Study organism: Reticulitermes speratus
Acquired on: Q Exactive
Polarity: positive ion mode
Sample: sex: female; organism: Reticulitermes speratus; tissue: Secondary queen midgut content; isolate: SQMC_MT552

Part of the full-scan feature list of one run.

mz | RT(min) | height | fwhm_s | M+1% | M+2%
377.0184 | 58.51 | 1.1e5 | 354 | - | -
532.8990 | 58.51 | 3.3e4 | 154 | - | -
579.8349 | 58.51 | 2.9e4 | 217 | - | -
542.9511 | 58.51 | 2.4e4 | 98 | - | -
565.8512 | 58.51 | 2.3e4 | 101 | - | -
551.7986 | 58.54 | 6.2e4 | 156 | - | -
394.0684 | 58.54 | 5.7e4 | 281 | - | -
278.1015 | 58.54 | 5.1e4 | 259 | - | -
244.0194 | 58.54 | 2.3e4 | 19 | - | -
422.1030 | 58.58 | 8.7e4 | 451 | - | -
395.1420 | 58.58 | 5.0e4 | 414 | - | -
238.0637 | 58.58 | 4.4e4 | 427 | - | -
234.0912 | 58.58 | 2.5e4 | 176 | - | -
582.8322 | 58.58 | 2.2e4 | 91 | - | -
273.1224 | 58.62 | 3.2e4 | 273 | - | -
420.9888 | 58.62 | 3.0e4 | 39 | - | -
237.1637 | 58.62 | 2.6e4 | 80 | - | -
446.1206 | 58.62 | 2.1e4 | 181 | - | -
335.9723 | 58.66 | 2.7e4 | 72 | - | -
436.3423 | 58.70 | 3.8e4 | 96 | - | -
292.1535 | 58.70 | 3.2e4 | 191 | - | -
435.0769 | 58.70 | 2.8e4 | 68 | - | -
396.0298 | 58.70 | 2.3e4 | 322 | - | -
410.7873 | 58.74 | 2.5e4 | 210 | - | -
527.9074 | 58.74 | 2.3e4 | 37 | - | -
631.9631 | 58.78 | 6.9e4 | 191 | - | -
380.0561 | 58.78 | 4.4e4 | 115 | - | -
554.7735 | 58.78 | 2.7e4 | 199 | - | -
232.9675 | 58.78 | 2.4e4 | 82 | - | -
484.8978 | 58.82 | 4.4e4 | 96 | - | -
309.8577 | 58.82 | 2.4e4 | 142 | - | -
485.0111 | 58.82 | 2.3e4 | 43 | - | -
376.9832 | 58.82 | 2.2e4 | 80 | - | -
456.2201 | 58.85 | 5.3e4 | 287 | - | -
400.1196 | 58.89 | 3.8e4 | 59 | - | -
327.9043 | 58.89 | 3.1e4 | 238 | - | -
352.1191 | 58.89 | 2.6e4 | 87 | - | -
332.2794 | 58.93 | 3.6e4 | 223 | - | -
424.0249 | 58.93 | 3.2e4 | 191 | - | -
599.8033 | 58.93 | 2.7e4 | 35 | - | -
408.7863 | 59.01 | 2.6e4 | 137 | - | -
532.8557 | 59.01 | 2.4e4 | 87 | - | -
509.8497 | 59.01 | 2.2e4 | 139 | - | -
393.0298 | 59.04 | 5.6e4 | 264 | - | -
320.0915 | 59.04 | 2.4e4 | 68 | - | -
453.8097 | 59.04 | 2.1e4 | 96 | - | -
427.8146 | 59.08 | 5.2e4 | 87 | - | -
451.8145 | 59.08 | 4.3e4 | 135 | - | -
446.0070 | 59.08 | 3.6e4 | 59 | - | -
529.8582 | 59.08 | 3.0e4 | 139 | - | -
286.2376 | 59.08 | 2.8e4 | 87 | - | -
527.4351 | 59.08 | 2.2e4 | 34 | - | -
521.7727 | 59.11 | 6.5e4 | 215 | - | -
242.0348 | 59.11 | 3.4e4 | 174 | - | -
238.0498 | 59.11 | 3.3e4 | 52 | - | -
336.2381 | 59.11 | 2.2e4 | 103 | - | -
535.7516 | 59.15 | 2.8e4 | 195 | - | -
601.9139 | 59.15 | 2.3e4 | 43 | - | -
298.0166 | 59.19 | 2.7e4 | 187 | - | -
471.0433 | 59.19 | 2.5e4 | 186 | - | -
906.2606 | 59.19 | 2.3e4 | 38 | - | -
601.9686 | 59.23 | 3.4e4 | 128 | - | -
349.9979 | 59.23 | 2.7e4 | 135 | - | -
549.8772 | 59.23 | 2.6e4 | 195 | - | -
361.9935 | 59.23 | 2.4e4 | 40 | - | -
528.8747 | 59.27 | 6.6e4 | 87 | - | -
494.7495 | 59.27 | 3.0e4 | 189 | - | -
539.9530 | 59.27 | 2.4e4 | 22 | - | -
550.8759 | 59.31 | 3.5e4 | 135 | - | -
467.8347 | 59.35 | 4.8e4 | 94 | - | -
583.9582 | 59.35 | 3.7e4 | 126 | - | -
329.1047 | 59.35 | 2.4e4 | 137 | - | -
581.8302 | 59.39 | 1.2e5 | 225 | - | -
537.7469 | 59.39 | 1.1e5 | 223 | - | -
285.1540 | 59.39 | 7.6e4 | 312 | - | -
358.9953 | 59.39 | 3.4e4 | 25 | - | -
657.9243 | 59.39 | 3.3e4 | 36 | - | -
635.9616 | 59.39 | 2.9e4 | 34 | - | -
465.8667 | 59.39 | 2.7e4 | 85 | - | -
429.8101 | 59.39 | 2.1e4 | 139 | - | -
470.8455 | 59.42 | 1.2e5 | 197 | - | -
511.8475 | 59.42 | 1.1e5 | 248 | - | -
569.9071 | 59.42 | 1.1e5 | 199 | - | -
514.8453 | 59.42 | 9.7e4 | 234 | - | -
530.9014 | 59.42 | 8.9e4 | 195 | - | -
481.8884 | 59.42 | 7.2e4 | 248 | - | -
453.7841 | 59.42 | 6.3e4 | 197 | - | -
311.1101 | 59.42 | 3.4e4 | 133 | - | -
470.8119 | 59.45 | 6.3e4 | 212 | - | -
304.2665 | 59.45 | 6.3e4 | 57 | - | -
598.8063 | 59.45 | 3.4e4 | 13 | - | -
378.2642 | 59.45 | 2.4e4 | 9 | - | -
589.8954 | 59.45 | 2.2e4 | 34 | - | -
